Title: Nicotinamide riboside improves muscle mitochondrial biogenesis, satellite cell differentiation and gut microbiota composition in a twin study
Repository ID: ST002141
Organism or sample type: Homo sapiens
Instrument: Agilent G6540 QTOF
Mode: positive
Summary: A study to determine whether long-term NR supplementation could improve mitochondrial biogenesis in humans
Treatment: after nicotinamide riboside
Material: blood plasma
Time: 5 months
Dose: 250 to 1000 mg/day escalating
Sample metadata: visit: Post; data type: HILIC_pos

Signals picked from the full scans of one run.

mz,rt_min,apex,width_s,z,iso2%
392.291,3.77,4.0e2,4,-,-
396.359,3.77,3.8e2,4,-,-
312.326,3.79,1.1e3,24,-,-
122.054,3.79,7.1e2,7,-,-
527.434,3.80,1.2e3,22,-,-
81.987,3.80,5.6e2,6,-,-
243.170,3.80,3.9e2,4,-,-
665.459,3.80,3.8e2,14,-,-
147.050,3.81,9.1e2,5,-,-
172.099,3.81,8.9e2,4,-,-
565.567,3.81,7.7e2,16,-,-
707.490,3.81,7.7e2,30,-,-
257.220,3.81,6.2e2,12,-,-
243.206,3.81,5.5e2,18,-,-
168.123,3.81,5.3e2,7,-,-
688.521,3.81,5.0e2,18,-,-
356.078,3.81,4.0e2,6,-,-
496.421,3.82,2.2e3,49,-,-
658.509,3.82,9.9e2,49,-,-
251.184,3.82,5.2e2,4,-,-
155.118,3.82,5.0e2,25,-,-
377.326,3.83,1.1e3,44,-,-
454.374,3.83,4.6e2,20,-,-
422.305,3.83,4.4e2,9,-,-
452.394,3.84,2.2e3,60,-,-
702.535,3.84,5.6e2,43,-,-
237.231,3.84,5.4e2,13,-,-
363.309,3.85,6.4e2,21,-,-
195.149,3.85,5.8e2,17,-,-
124.087,3.86,2.1e3,64,-,-
175.108,3.86,1.8e3,6,-,-
308.294,3.86,1.4e3,48,1,-
384.347,3.86,1.3e3,16,-,-
322.285,3.86,7.7e2,18,-,-
316.321,3.86,7.0e2,33,-,-
396.330,3.86,4.9e2,7,-,-
422.345,3.86,4.7e2,6,-,-
181.098,3.86,4.4e2,6,-,-
378.325,3.87,7.7e2,4,-,-
464.190,3.87,6.0e2,9,-,-
358.093,3.87,5.8e2,27,-,-
659.511,3.87,5.7e2,14,-,-
157.170,3.87,5.3e2,21,-,-
675.675,3.87,4.3e2,15,-,-
383.388,3.87,3.8e2,10,-,-
628.498,3.88,8.6e2,35,-,-
644.492,3.88,6.4e2,24,-,-
392.291,3.88,5.0e2,5,-,-
183.148,3.88,4.0e2,9,-,-
131.162,3.89,5.4e2,19,-,-
281.090,3.89,4.8e2,11,-,-
262.756,3.89,4.0e2,5,-,-
527.433,3.90,1.6e3,4,1,-
136.112,3.90,1.0e3,19,-,-
237.234,3.90,5.2e2,7,-,-
402.097,3.90,5.1e2,10,-,-
193.141,3.90,5.0e2,8,-,-
409.370,3.91,1.2e3,4,-,-
385.350,3.91,4.6e2,9,-,-
210.159,3.92,6.3e2,9,-,-
365.342,3.92,4.6e2,12,-,-
290.284,3.92,4.1e2,7,-,-
614.483,3.93,1.5e3,52,-,-
167.154,3.93,4.2e2,10,-,-
208.169,3.93,4.0e2,13,-,-
347.314,3.93,3.9e2,10,-,-
428.336,3.94,6.9e2,21,-,-
223.217,3.94,5.6e2,13,-,-
109.076,3.94,5.5e2,12,-,-
538.539,3.94,5.2e2,29,-,-
288.229,3.94,5.0e2,7,-,-
468.389,3.95,2.1e3,70,-,-
663.453,3.95,2.0e3,32,1,-
364.341,3.95,1.5e3,43,-,-
483.409,3.95,1.3e3,71,-,-
158.154,3.95,9.0e2,15,-,-
203.062,3.95,6.8e2,12,-,-
333.300,3.95,6.3e2,12,1,-
98.919,3.95,5.9e2,7,-,-
565.566,3.95,5.5e2,10,1,-
199.180,3.95,5.4e2,12,-,-
213.144,3.95,5.2e2,7,-,-
169.133,3.95,4.3e2,7,-,-
398.371,3.95,4.3e2,9,-,-
133.077,3.95,3.8e2,6,-,-
732.544,3.95,3.7e2,10,-,-
288.290,3.96,2.1e3,46,1,-
584.473,3.96,1.3e3,49,-,-
226.178,3.96,7.8e2,6,-,-
282.280,3.96,7.0e2,20,-,-
319.287,3.96,4.6e2,13,-,-
466.293,3.96,4.3e2,9,-,-
440.375,3.96,3.8e2,12,-,-
244.191,3.97,1.1e3,18,-,-
145.076,3.97,5.7e2,2,-,-
280.237,3.97,5.4e2,10,-,-
266.152,3.97,5.2e2,14,-,-
708.499,3.97,4.5e2,7,-,-
90.935,3.97,4.3e2,5,-,-
347.318,3.97,4.2e2,12,-,-
228.196,3.98,2.2e3,17,-,-
395.356,3.98,1.1e3,48,-,-
199.130,3.98,8.4e2,8,-,-
96.922,3.98,7.9e2,27,-,-
159.114,3.98,5.3e2,3,-,-
392.288,3.99,6.8e2,6,-,-
157.133,3.99,6.2e2,14,-,-
205.126,3.99,4.2e2,6,-,-
325.202,3.99,3.8e2,15,-,-
227.174,4.00,1.3e3,34,-,-
266.223,4.00,1.1e3,7,-,-
453.398,4.00,9.8e2,10,-,-
171.149,4.00,8.4e2,10,-,-
174.125,4.00,4.8e2,7,-,-
283.176,4.00,4.0e2,10,-,-
309.296,4.00,3.8e2,4,-,-
213.196,4.01,6.4e2,14,-,-
429.240,4.01,4.4e2,6,-,-
111.055,4.01,4.4e2,5,-,-
185.165,4.01,4.2e2,11,-,-
351.331,4.02,7.1e2,7,-,-
484.403,4.02,4.9e2,9,-,-
224.132,4.02,4.4e2,4,-,-
295.210,4.02,4.1e2,6,-,-
139.123,4.03,1.7e3,23,-,-
556.441,4.03,1.5e3,45,-,-
311.313,4.03,1.4e3,6,-,-
440.383,4.03,5.2e2,21,-,-
133.082,4.03,4.7e2,6,-,-
672.521,4.03,4.1e2,16,-,-
105.954,4.04,9.4e2,9,-,-
242.222,4.04,8.3e2,29,-,-
197.128,4.05,3.8e2,6,-,-
140.068,4.06,2.2e3,4,-,-
257.147,4.06,7.1e2,3,-,-
312.160,4.06,4.2e2,13,-,-
213.142,4.06,3.7e2,4,-,-
180.102,4.07,4.3e2,7,-,-
195.185,4.08,7.6e2,7,-,-
356.078,4.08,3.7e2,3,-,-
337.139,4.09,4.1e2,6,-,-
571.460,4.10,1.0e3,12,-,-
80.948,4.10,5.1e2,16,-,-
289.292,4.10,4.9e2,6,-,-
155.118,4.10,4.9e2,15,-,-
680.513,4.10,4.7e2,21,-,-
196.125,4.10,4.3e2,4,-,-
396.359,4.10,4.3e2,4,-,-
422.346,4.11,3.8e2,10,-,-
212.145,4.12,1.0e3,37,-,-
664.457,4.12,7.3e2,18,-,-
272.233,4.12,4.2e2,8,-,-
198.159,4.12,3.7e2,4,-,-
237.168,4.13,5.0e2,7,-,-
226.160,4.14,1.1e3,20,-,-
565.566,4.14,6.7e2,33,-,-
428.384,4.14,5.3e2,6,-,-
257.222,4.14,4.9e2,10,-,-
169.133,4.14,4.2e2,6,-,-
227.210,4.14,4.1e2,7,-,-
152.071,4.16,1.1e3,4,-,-
679.511,4.16,9.5e2,16,-,-
165.110,4.16,4.0e2,12,-,-
185.165,4.16,3.9e2,4,-,-
175.071,4.17,1.8e3,4,-,-
143.117,4.17,1.4e3,9,-,-
146.092,4.17,5.9e2,5,-,-
382.379,4.17,5.6e2,8,-,-
628.498,4.17,5.2e2,29,-,-
224.130,4.17,4.9e2,4,-,-
452.356,4.17,3.8e2,7,-,-
659.514,4.17,3.8e2,13,-,-
129.102,4.18,1.2e3,9,-,-
378.326,4.18,7.5e2,9,-,-
62.060,4.18,4.8e2,4,-,-
153.101,4.18,4.4e2,4,-,-
339.345,4.19,1.1e3,12,-,-
285.298,4.19,7.9e2,4,-,-
381.341,4.19,5.2e2,21,-,-
364.304,4.19,4.0e2,13,-,-
199.180,4.19,3.9e2,8,-,-
262.253,4.20,5.8e2,9,-,-
142.099,4.20,5.4e2,4,-,-
174.124,4.21,1.1e3,6,-,-
644.493,4.21,6.2e2,35,-,-
234.221,4.21,5.4e2,9,-,-
214.180,4.21,5.3e2,3,-,-
513.422,4.21,5.3e2,7,-,-
224.176,4.21,4.5e2,14,-,-
279.158,4.21,3.9e2,5,-,-
179.126,4.21,3.8e2,4,-,-
408.330,4.22,4.1e2,10,-,-
246.108,4.23,1.7e3,4,-,-
103.054,4.23,9.3e2,4,-,-
828.531,4.23,7.8e2,5,1,-
210.160,4.23,7.1e2,18,-,-
408.180,4.23,5.5e2,4,-,-
198.160,4.23,5.1e2,9,-,-
126.065,4.23,4.7e2,5,-,-
209.137,4.23,4.4e2,10,-,-
131.049,4.24,2.3e3,4,-,-
258.108,4.24,1.8e3,4,-,-
210.050,4.24,8.4e2,4,-,-
169.095,4.24,8.0e2,5,-,-
496.336,4.24,5.3e2,16,-,-
127.086,4.24,4.7e2,7,-,-
266.107,4.24,4.6e2,8,-,-
212.174,4.24,4.0e2,5,-,-
440.355,4.24,3.9e2,5,-,-
118.064,4.24,3.8e2,4,-,-
192.138,4.25,1.9e3,65,-,-
111.091,4.25,7.9e2,4,-,-
312.227,4.25,6.0e2,5,-,-
124.039,4.25,4.0e2,7,-,-
283.174,4.25,3.8e2,10,-,-
103.955,4.26,2.2e3,38,-,-
168.123,4.28,1.0e3,12,-,-
224.129,4.28,7.2e2,13,-,-
229.198,4.28,6.9e2,30,-,-
358.094,4.28,4.2e2,4,-,-
212.142,4.29,9.5e2,7,-,-
428.334,4.29,9.1e2,6,-,-
469.434,4.29,7.3e2,5,-,-
364.141,4.29,6.6e2,13,-,-
243.133,4.29,6.3e2,10,-,-
351.329,4.29,5.7e2,7,-,-
173.128,4.29,4.3e2,5,-,-
384.347,4.30,1.2e3,12,-,-
537.535,4.30,9.7e2,46,-,-
794.548,4.30,9.7e2,5,1,-
172.098,4.30,9.6e2,5,-,-
394.165,4.30,8.0e2,7,-,-
322.285,4.30,6.7e2,31,-,-
312.159,4.30,4.5e2,5,-,-
337.143,4.31,1.5e3,11,1,-
196.128,4.31,5.7e2,9,-,-
197.128,4.31,4.6e2,12,-,-
495.240,4.31,4.1e2,4,-,-
435.181,4.31,3.9e2,10,-,-
408.180,4.32,8.2e2,7,-,-
312.155,4.32,6.3e2,15,-,-
199.127,4.32,6.0e2,9,-,-
199.181,4.32,5.0e2,8,-,-
211.144,4.32,4.8e2,7,-,-
375.099,4.33,1.2e3,12,-,-
658.512,4.33,8.9e2,15,-,-
208.135,4.33,6.0e2,15,-,-
141.102,4.33,5.5e2,14,-,-
184.144,4.33,4.7e2,18,-,-
157.133,4.33,4.5e2,6,-,-
381.177,4.33,3.8e2,7,-,-
226.158,4.34,1.1e3,14,-,-
475.132,4.34,8.9e2,4,-,-
157.076,4.34,8.9e2,4,-,-
145.082,4.34,8.0e2,2,-,-
432.121,4.34,7.4e2,4,-,-
59.060,4.34,6.6e2,14,-,-
295.211,4.34,5.6e2,10,-,-
170.128,4.34,5.2e2,18,-,-
249.061,4.35,2.3e3,4,-,-
227.079,4.35,2.0e3,3,-,-
117.058,4.35,1.9e3,4,-,-
170.060,4.35,1.7e3,4,-,-
142.065,4.35,1.6e3,3,-,-
115.055,4.35,1.5e3,4,-,-
249.137,4.35,1.2e3,5,-,-
218.093,4.35,1.0e3,4,-,-
688.172,4.35,8.8e2,2,-,-
520.058,4.35,8.5e2,4,-,-
196.023,4.35,8.3e2,7,-,-
193.143,4.35,8.0e2,16,-,-
702.162,4.35,7.4e2,2,-,-
867.546,4.35,7.1e2,3,-,-
541.231,4.35,6.2e2,4,1,-
870.280,4.35,5.8e2,2,-,-
226.184,4.35,5.4e2,4,-,-
473.133,4.35,5.0e2,6,-,-
704.152,4.35,4.2e2,2,-,-
130.065,4.36,2.1e3,4,-,-
247.049,4.36,1.0e3,2,-,-
212.145,4.36,1.0e3,23,-,-
227.175,4.36,8.7e2,5,-,-
311.311,4.36,7.9e2,4,-,-
446.134,4.36,7.7e2,5,-,-
237.233,4.36,6.9e2,7,-,-
156.115,4.36,6.6e2,9,-,-
234.222,4.36,4.6e2,12,-,-
402.100,4.36,4.2e2,4,-,-
94.065,4.36,4.0e2,4,-,-
114.056,4.37,1.4e3,24,-,-
265.034,4.37,1.1e3,5,-,-
541.449,4.37,5.5e2,16,-,-
160.075,4.37,5.2e2,2,-,-
253.057,4.37,4.7e2,4,-,-
115.086,4.38,1.6e3,5,-,-
109.076,4.38,5.2e2,7,-,-
386.123,4.38,4.7e2,5,-,-
202.180,4.38,4.1e2,8,-,-
72.081,4.39,1.8e3,3,-,-
359.124,4.39,7.7e2,18,-,-
566.569,4.39,3.8e2,7,-,-
173.077,4.40,6.1e2,6,-,-
139.050,4.40,4.4e2,6,-,-
243.206,4.41,7.9e2,8,-,-
557.445,4.41,6.2e2,13,-,-
299.138,4.41,4.9e2,4,-,-
290.286,4.41,4.4e2,5,-,-
243.287,4.42,8.6e2,4,-,-
188.139,4.42,8.2e2,2,-,-
380.255,4.42,6.2e2,5,-,-
309.228,4.42,4.0e2,18,-,-
62.929,4.42,4.0e2,4,-,-
251.153,4.42,3.8e2,12,-,-
227.171,4.43,1.2e3,2,-,-
142.097,4.43,7.8e2,8,-,-
223.154,4.43,6.3e2,18,-,-
381.343,4.43,5.4e2,10,-,-
312.326,4.43,5.2e2,21,-,-
198.159,4.43,3.8e2,5,-,-
541.456,4.44,5.3e2,5,-,-
440.381,4.44,4.5e2,8,-,-
133.081,4.44,4.4e2,5,-,-
391.284,4.45,1.5e3,19,-,-
453.398,4.45,7.6e2,19,-,-
98.096,4.45,6.3e2,3,-,-
266.225,4.45,3.9e2,4,-,-
601.471,4.45,3.8e2,7,-,-
336.313,4.46,9.3e2,29,-,-
584.473,4.46,7.4e2,22,-,-
707.490,4.46,7.0e2,5,-,-
237.170,4.46,5.3e2,12,-,-
358.094,4.47,6.4e2,2,-,-
145.985,4.47,4.0e2,51,-,-
439.382,4.48,1.2e3,16,-,-
382.379,4.48,1.2e3,9,-,-
225.125,4.48,7.2e2,4,-,-
263.140,4.48,6.3e2,3,-,-
469.395,4.48,6.2e2,17,-,-
208.134,4.48,6.0e2,12,-,-
702.535,4.48,4.5e2,27,-,-
102.054,4.48,4.4e2,3,-,-
222.112,4.49,7.7e2,22,-,-
243.209,4.49,4.1e2,5,-,-
136.112,4.50,7.7e2,11,-,-
222.111,4.50,7.5e2,12,-,-
102.091,4.50,7.3e2,4,-,-
227.175,4.51,9.0e2,12,-,-
327.155,4.51,5.3e2,2,-,-
96.921,4.51,4.1e2,17,-,-
422.347,4.51,4.1e2,13,-,-
160.037,4.52,6.6e2,4,-,-
289.291,4.52,4.3e2,9,-,-
795.554,4.53,6.1e2,4,-,-
541.450,4.53,5.3e2,10,-,-
158.153,4.53,4.7e2,10,-,-
425.365,4.54,6.1e2,7,-,-
196.108,4.54,4.9e2,4,-,-
203.123,4.54,4.1e2,4,-,-
158.067,4.55,1.6e3,16,-,-
794.545,4.55,5.3e2,7,-,-
385.350,4.55,4.5e2,17,-,-
145.075,4.55,4.2e2,12,-,-
300.199,4.55,4.0e2,7,-,-
312.155,4.55,3.9e2,5,-,-
497.420,4.56,5.0e2,12,-,-
211.147,4.56,4.2e2,6,-,-
151.096,4.57,2.3e3,49,-,-
153.139,4.57,3.8e2,7,-,-
157.134,4.58,7.1e2,16,-,-
339.345,4.59,1.1e3,11,-,-
122.054,4.59,7.5e2,7,-,-
392.291,4.59,4.5e2,5,-,-
372.268,4.59,3.8e2,7,-,-
295.212,4.60,6.2e2,15,-,-
428.383,4.60,5.6e2,26,-,-
378.320,4.60,4.8e2,5,-,-
381.339,4.60,4.6e2,19,-,-
338.143,4.60,3.8e2,5,-,-
202.141,4.61,6.5e2,3,-,-
430.162,4.61,6.1e2,21,-,-
266.223,4.61,4.7e2,15,-,-
229.198,4.61,4.4e2,6,-,-
282.280,4.61,4.3e2,4,-,-
130.050,4.62,9.4e2,4,-,-
186.123,4.62,6.4e2,6,-,-
363.307,4.62,5.2e2,9,-,-
351.326,4.62,4.9e2,6,-,-
196.023,4.62,4.6e2,7,-,-
289.293,4.62,3.8e2,4,-,-
180.050,4.63,9.3e2,11,-,-
241.155,4.63,7.6e2,12,-,-
243.289,4.63,4.4e2,4,-,-
224.129,4.64,1.6e3,12,-,-
239.151,4.64,8.9e2,7,-,-
664.454,4.64,7.6e2,9,-,-
210.160,4.64,7.0e2,12,-,-
628.500,4.64,5.8e2,8,-,-
114.091,4.64,4.9e2,4,-,-
150.112,4.64,4.5e2,7,-,-
382.379,4.65,1.1e3,7,-,-
